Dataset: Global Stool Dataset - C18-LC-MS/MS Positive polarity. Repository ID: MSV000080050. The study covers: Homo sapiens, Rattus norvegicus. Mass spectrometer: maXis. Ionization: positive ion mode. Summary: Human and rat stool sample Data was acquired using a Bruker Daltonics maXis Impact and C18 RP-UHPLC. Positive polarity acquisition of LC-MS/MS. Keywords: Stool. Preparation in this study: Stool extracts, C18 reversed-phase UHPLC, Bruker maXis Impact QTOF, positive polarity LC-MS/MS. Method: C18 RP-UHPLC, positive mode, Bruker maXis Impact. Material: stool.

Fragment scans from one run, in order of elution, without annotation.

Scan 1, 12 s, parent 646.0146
strong (>30%): 644.0084
medium (5-30%): 622.0365 593.7550 566.1873 561.4947 537.4716 531.4184 510.7605 509.9072 507.3156 500.4028 497.4275 490.4725 481.8717 458.8354 401.8835 373.2380 370.6843 359.2446 301.2126 254.9625 184.9589

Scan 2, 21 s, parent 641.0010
strong (>30%): 602.0242 450.7415 350.2055 202.0406
medium (5-30%): 590.9576 590.4840 545.1454 540.0381 521.9951 474.4073 460.6983 458.8907 423.8250 416.9482 415.8407 348.4071 339.1913 331.9583 290.0045 273.9182 266.0812 149.9383

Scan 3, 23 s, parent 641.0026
strong (>30%): 602.0295 548.8374 541.9611 510.2753 433.9951 183.9490 125.9941
medium (5-30%): 582.0262 562.0177 552.0233 538.0063 505.1639 504.2750 460.9843 436.9740 434.8943 413.9131 352.0273 336.2319 329.9583 243.9727 210.9221

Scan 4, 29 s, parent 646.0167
strong (>30%): 644.0087
medium (5-30%): 603.1848 578.1711 525.3262 497.4094 497.3429 480.7068 456.8145 454.8195 451.8267 422.8635 421.1889 402.7166 383.9025 381.8678 377.8612 374.7296 370.0490 344.9827 342.2485 228.9632 172.0932

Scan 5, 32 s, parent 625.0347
strong (>30%): 623.0313 622.0284
medium (5-30%): 558.0164 540.0054 477.9880
weak (<5%): 559.0189 541.0065 478.9886 475.9920 455.9864 415.9715 413.9781 393.9702 391.9734 373.9626 353.9540 351.9591 331.9527 329.9579 291.9396 289.9446 247.9308

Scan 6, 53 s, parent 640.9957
strong (>30%): 602.0165 547.1385 522.0961
medium (5-30%): 628.7135 622.0306 552.9484 546.2646 540.9987 529.9618 521.3831 517.8527 479.3088 477.9847 463.8315 460.9415 455.1928 434.0695 381.1612 271.0106 217.0117 211.1503 186.9597

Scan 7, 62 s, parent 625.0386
strong (>30%): 623.0302 622.0284
medium (5-30%): 540.0055
weak (<5%): 559.0200 558.0170 541.0080 478.9884 477.9902 475.9898 457.9794 455.9841 416.9628 415.9709 413.9792 393.9691 351.9586 331.9525 329.9566 289.9424 247.9337 125.9924

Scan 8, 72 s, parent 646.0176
strong (>30%): 644.0062
medium (5-30%): 646.0172 569.5510 551.7803 508.1039 506.4337 503.0390 501.3148 493.8422 479.4003 454.0483 439.8129 437.3231 421.8463 402.8724 388.8227 384.8732 375.3612 316.9117 308.9249 189.0069 187.0060

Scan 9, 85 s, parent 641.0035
strong (>30%): 602.0201 599.9764 595.1746 548.8187 543.9901 522.0069 518.0155 500.8519 462.8258 446.9799 446.8034 439.6794 396.8533 393.8634 393.1430 390.7971 372.1325 359.9721 331.2089 313.2112 211.1560 173.0726

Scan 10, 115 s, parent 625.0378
strong (>30%): 623.0310 622.0292
medium (5-30%): 540.0055 477.9893
weak (<5%): 558.0166 541.0092 478.9907 475.9930 457.9820 455.9877 415.9724 413.9771 394.9753 393.9697 373.9685 353.9537 331.9536 329.9584 290.9244 289.9417 168.0050 125.9923

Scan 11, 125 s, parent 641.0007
strong (>30%): 602.0202 582.0139 541.9979 536.8401 360.7760 124.9939
medium (5-30%): 638.0048 620.2128 599.9860 563.0030 422.8513 413.0801 407.8759 359.2444 355.0326 354.0331 323.2214 302.2001 299.9647 290.0044 125.9872 99.9958

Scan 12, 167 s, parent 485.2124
strong (>30%): 254.0976 172.0960
medium (5-30%): 460.1309 439.0086 391.2571 361.9402 332.8863 330.1822 306.9607 292.8725 287.0766 271.0925 267.0096 255.1039 222.0637 194.0890 184.8345 178.0380 177.1161 174.9925 173.0988 87.0430

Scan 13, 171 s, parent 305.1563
strong (>30%): 305.1557
medium (5-30%): 247.1160 238.0865 236.9252 234.8732 215.0859 201.1683 194.9374 174.9056 173.1118 165.0107 163.9551 163.0348 159.0711 158.9909 153.0200 150.9820 145.0250 137.0965 134.1053 84.9612 83.9343

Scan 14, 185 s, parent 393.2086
strong (>30%): 393.2082
medium (5-30%): 373.9592 362.2842 347.1810 331.9554 309.1779 308.9806 295.1598 294.3679 292.9234 280.1457 258.9717 248.9476 238.0373 227.1037 223.9637 168.0031 149.0285 140.9927 130.0860 126.0541 111.0827

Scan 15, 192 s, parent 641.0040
strong (>30%): 602.0231
medium (5-30%): 641.0041 630.7740 622.0370 582.0263 551.8690 541.8129 540.0014 528.1006 510.7604 508.3549 478.9172 457.0611 370.9293 331.2162 324.8929 316.8091 302.9472 187.0413 172.0983 124.0001 87.0428

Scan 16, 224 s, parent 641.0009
strong (>30%): 602.0215
medium (5-30%): 622.0149 603.0304 565.8843 540.0095 517.9917 500.7229 489.8825 483.0812 477.3130 461.9878 461.1378 456.9378 434.5211 406.9931 402.0519 353.9583 352.9492 348.9379 348.8793 309.9566 282.0959

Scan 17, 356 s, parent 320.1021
strong (>30%): 254.1127 252.1158 176.1431
medium (5-30%): 277.1360 277.1068 253.1183 244.9644 238.8735 233.1056 211.0060 210.9597 189.0425 178.0081 177.0103 175.1372 163.0339 160.1412 159.1089 147.1002 144.0792 114.9719 91.0538

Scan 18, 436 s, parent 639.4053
strong (>30%): 639.4055
medium (5-30%): 527.7855 492.9633 452.4991 447.1355 385.9853 357.2313 338.9204 323.0428 316.2113 303.1306 302.1414 301.1459 267.1590 255.0960 230.9893 218.0732 215.9908 161.0129 155.0745 151.0725 149.0607

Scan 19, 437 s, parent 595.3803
strong (>30%): 595.3813
medium (5-30%): 510.2844 456.8615 389.1247 315.1975 311.1164 187.0359
weak (<5%): 509.2767 505.0969 469.2553 463.1853 451.7679 428.9197 369.0020 357.2389 338.9131 310.8990 252.1121 243.1194 236.9559 203.9925 167.9248

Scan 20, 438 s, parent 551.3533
strong (>30%): 551.3540
medium (5-30%): 301.1413 199.0939
weak (<5%): 480.9993 466.0866 445.1871 430.9025 426.8716 368.9829 348.3700 344.9164 313.9070 248.2112 216.1019 214.9344 209.0179 200.1573 188.0711 172.0932 133.9857 128.9510 115.9642

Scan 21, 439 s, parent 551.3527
strong (>30%): 551.3530
weak (<5%): 495.1642 491.5960 473.7369 417.0174 408.8123 360.9235 338.8071 309.9673 298.8709 268.1121 267.1656 254.9246 230.1381 186.1153 174.0575 172.0958 168.8898 164.9215 160.9928 133.0828 83.0316

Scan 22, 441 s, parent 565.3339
strong (>30%): 565.3326
medium (5-30%): 562.3987 507.3320 393.1666 375.2532 352.8557 320.8310 320.3291 305.0200 301.1396 293.9076 232.0602 200.0672 200.0419 172.0957 170.0932 138.1367 127.0338 111.0429
weak (<5%): 379.0680 318.9464 185.0500

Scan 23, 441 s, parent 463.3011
strong (>30%): 463.3011
medium (5-30%): 460.3439 420.9360 393.1626 357.2186 348.0136 346.9500 337.1654 290.1263 274.1551 238.9585 235.1322 233.0152 227.0628 207.9269 199.0589 173.0490 168.9026 165.0771 129.0540 127.0353 111.0366

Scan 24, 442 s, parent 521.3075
strong (>30%): 521.3075
medium (5-30%): 518.8075 454.2218 387.1503 374.2063 373.0266 365.1279 348.9229 342.9326 338.2032 291.9918 267.0679 261.0492 234.9554 212.0988 185.0480 181.0536 178.9783 175.0424 141.0824 123.0345 112.0824

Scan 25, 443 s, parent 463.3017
strong (>30%): 463.3029
medium (5-30%): 422.1634 380.0789 379.9587 377.1947 376.1675 321.2203 279.2048 261.0138 236.0996 208.1047 206.9133 203.0478 201.0724 199.0935 194.9874 162.9993 153.0238 149.0218 133.0987 125.0339 118.9733

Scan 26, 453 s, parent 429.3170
strong (>30%): 429.3170 311.2954
medium (5-30%): 413.2643
weak (<5%): 411.2884 383.1553 369.1473 331.2150 313.2065 312.2991 310.1704 296.0900 266.1463 259.1385 255.1025 232.9335 197.0251 175.0050 154.9971 143.9998 142.1331 139.0520 97.0613

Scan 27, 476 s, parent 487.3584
strong (>30%): 487.3600
medium (5-30%): 484.3817 472.2884 448.2635 412.2246 407.0418 379.2234 288.9055 243.8829 202.8499 200.0282 194.9435 193.0216 190.8596 172.0907 166.9474 160.0357 145.9845 140.9930 111.0472 102.0542 96.9635

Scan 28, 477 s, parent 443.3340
strong (>30%): 443.3330
medium (5-30%): 441.0109 401.2620 370.9719 359.1319 348.3221 344.0017 332.8105 326.0123 275.0615 263.8615 256.8745 229.1621 217.8270 192.8642 172.0948 172.0516 164.9231 162.0008 156.9469 116.9674 87.0429

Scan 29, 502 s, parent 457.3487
strong (>30%): 457.3483
medium (5-30%): 455.1917 441.2989 415.2210 412.3415 390.2160 300.7989 286.1848 283.2194 280.9021 233.1005 203.0651 192.9430 186.1127 177.0395 174.0078 156.9471 138.9137 137.0105 124.0777 121.0185 116.0018

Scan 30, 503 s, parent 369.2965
strong (>30%): 369.2971
medium (5-30%): 339.3712 324.3505 324.3267 272.1020 268.0701 244.1562 232.9519 185.0078 184.9835 183.0094 177.0052 169.9691 162.1301 160.1062 158.1024 149.1292 138.0995 128.9481 120.0799 110.1044 95.0815
